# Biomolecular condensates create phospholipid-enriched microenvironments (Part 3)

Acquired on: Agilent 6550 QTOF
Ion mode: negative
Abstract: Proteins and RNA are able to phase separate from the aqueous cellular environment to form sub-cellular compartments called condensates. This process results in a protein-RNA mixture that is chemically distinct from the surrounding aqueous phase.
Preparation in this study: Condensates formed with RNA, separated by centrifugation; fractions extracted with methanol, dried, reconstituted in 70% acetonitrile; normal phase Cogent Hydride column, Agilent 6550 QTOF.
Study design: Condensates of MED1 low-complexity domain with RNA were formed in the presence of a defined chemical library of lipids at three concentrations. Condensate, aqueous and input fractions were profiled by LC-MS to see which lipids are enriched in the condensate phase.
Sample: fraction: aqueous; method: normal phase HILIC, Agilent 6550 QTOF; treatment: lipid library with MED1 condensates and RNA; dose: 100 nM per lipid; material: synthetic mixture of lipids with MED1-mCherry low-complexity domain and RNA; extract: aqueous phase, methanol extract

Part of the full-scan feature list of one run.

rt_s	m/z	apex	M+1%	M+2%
163	335.048	2.2e5	-	-
163	571.165	1.6e5	32	17
163	447.134	1.5e5	-	-
163	182.980	1.1e5	-	-
163	265.050	9.7e4	-	-
163	152.003	9.2e4	-	-
163	184.008	6.6e4	-	-
163	342.003	6.5e4	-	-
164	184.996	2.6e6	6	9
164	497.168	7.8e5	27	12
164	192.052	5.2e5	8	-
164	91.040	1.8e5	-	-
164	166.985	1.7e5	-	-
164	519.149	1.5e5	27	-
164	483.151	1.4e5	28	-
164	121.033	1.1e5	-	-
164	257.079	7.6e4	-	-
164	293.178	7.2e4	-	-
164	173.057	7.0e4	-	-
164	511.183	6.7e4	-	-
164	163.025	5.8e4	-	-
164	290.099	5.6e4	-	-
165	403.067	4.6e5	14	-
165	739.224	9.2e4	-	-
165	863.256	9.1e4	-	-
165	124.992	8.3e4	-	-
165	94.981	8.2e4	-	-
165	286.970	6.9e4	-	-
165	135.030	5.4e4	-	-
165	135.895	4.2e4	-	-
166	138.985	1.9e5	-	-
166	188.982	1.9e5	-	-
166	220.988	1.2e5	-	-
166	252.997	6.8e4	-	-
166	238.980	6.5e4	-	-
166	270.986	6.3e4	-	-
166	153.869	5.8e4	-	-
166	103.004	5.8e4	-	-
166	302.994	4.3e4	-	-
167	248.081	3.3e5	28	-
167	789.258	3.0e5	40	-
167	241.073	6.4e4	-	-
168	89.025	6.2e4	-	-
169	605.156	4.2e5	23	-
169	138.020	7.4e4	-	-
170	326.031	3.1e5	20	-
170	234.005	1.8e5	-	-
170	190.016	5.9e4	-	-
171	130.956	7.0e4	-	-
171	417.071	5.8e4	-	-
175	424.063	1.1e5	-	-
176	402.083	2.2e6	14	6
176	1033.988	4.2e5	22	-
176	213.008	2.7e5	8	-
177	109.992	3.1e5	-	-
177	80.965	4.4e4	-	-
183	248.974	1.3e6	3	-
183	346.997	6.5e4	-	-
183	271.010	5.0e4	-	-
183	414.080	4.5e4	-	-
184	639.086	8.2e4	-	-
185	392.010	1.0e5	36	-
187	112.986	3.4e5	-	-
187	68.996	6.8e4	-	-
188	105.019	7.5e4	-	-
188	162.983	5.1e4	-	-
195	391.009	4.5e5	-	-
200	182.997	9.1e4	-	-
203	144.995	8.4e4	-	-
203	194.992	5.1e4	-	-
210	543.160	4.3e4	-	-
217	94.991	4.1e5	-	-
227	125.002	1.6e6	2	-
229	61.988	5.1e4	-	-
238	152.987	3.9e5	-	-
244	405.026	5.4e4	-	-
245	112.938	2.4e5	-	-
267	116.929	1.2e5	-	-
267	289.279	6.2e4	-	-
273	291.086	2.4e7	19	3
278	289.282	6.4e4	-	-
280	194.049	5.1e4	-	-
287	145.540	1.2e5	-	-
288	273.073	7.7e4	-	-
289	123.044	1.8e5	-	-
290	247.093	9.4e4	-	-
292	289.283	6.5e4	-	-
293	145.039	1.1e6	-	-
333	445.075	4.4e4	-	-
334	152.987	4.3e5	-	-
342	292.155	2.1e5	-	-
347	405.026	4.2e4	-	-
349	112.938	1.1e5	-	-
363	170.082	4.6e4	-	-
364	138.971	6.5e4	-	-
365	138.984	6.8e4	-	-
371	289.276	5.0e4	-	-
376	241.109	5.8e4	-	-
379	289.279	5.1e4	-	-
423	389.049	7.2e4	-	-
